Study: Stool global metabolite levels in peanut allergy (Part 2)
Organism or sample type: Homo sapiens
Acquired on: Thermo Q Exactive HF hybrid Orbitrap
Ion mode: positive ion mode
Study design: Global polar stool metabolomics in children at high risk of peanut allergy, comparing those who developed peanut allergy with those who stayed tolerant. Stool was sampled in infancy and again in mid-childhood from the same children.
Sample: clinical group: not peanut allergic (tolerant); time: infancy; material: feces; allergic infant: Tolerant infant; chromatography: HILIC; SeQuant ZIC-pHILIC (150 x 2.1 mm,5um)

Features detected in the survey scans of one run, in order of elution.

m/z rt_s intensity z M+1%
233.0907 366 1.3e5 - -
139.0184 366 1.3e5 - -
178.0538 366 1.0e5 - -
208.0428 366 8.7e4 - -
135.1020 367 6.9e5 - -
273.0629 367 4.9e5 1 15
211.1178 367 2.7e5 - -
88.0223 367 2.2e5 - -
204.0875 367 1.8e5 - -
228.1451 367 1.2e5 - -
307.0940 367 1.2e5 - -
229.0653 367 1.1e5 - -
147.0517 367 1.0e5 - -
251.1151 367 1.0e5 - -
294.2553 369 1.7e5 1 24
156.0659 369 1.2e5 - -
169.0977 369 8.8e4 - -
144.0660 370 2.2e5 - -
180.0885 370 1.9e5 - -
112.0511 370 1.5e5 - -
200.0917 370 1.4e5 - -
252.0852 370 9.6e4 - -
99.0559 371 5.8e5 - -
289.0840 371 3.9e5 1 18
163.1330 371 2.8e5 - -
294.0418 371 2.6e5 - -
294.0392 371 2.3e5 - -
266.1571 371 1.1e5 - -
170.0928 371 9.7e4 - -
289.0862 372 4.7e5 1 15
102.0556 372 3.9e5 - -
230.1025 372 3.8e5 - -
229.1553 372 3.4e5 - -
345.1098 372 2.6e5 1 19
209.1292 372 2.3e5 - -
124.0399 372 1.5e5 - -
228.1437 372 1.5e5 - -
280.1304 372 1.4e5 - -
252.0880 372 1.4e5 - -
411.1607 372 1.3e5 - -
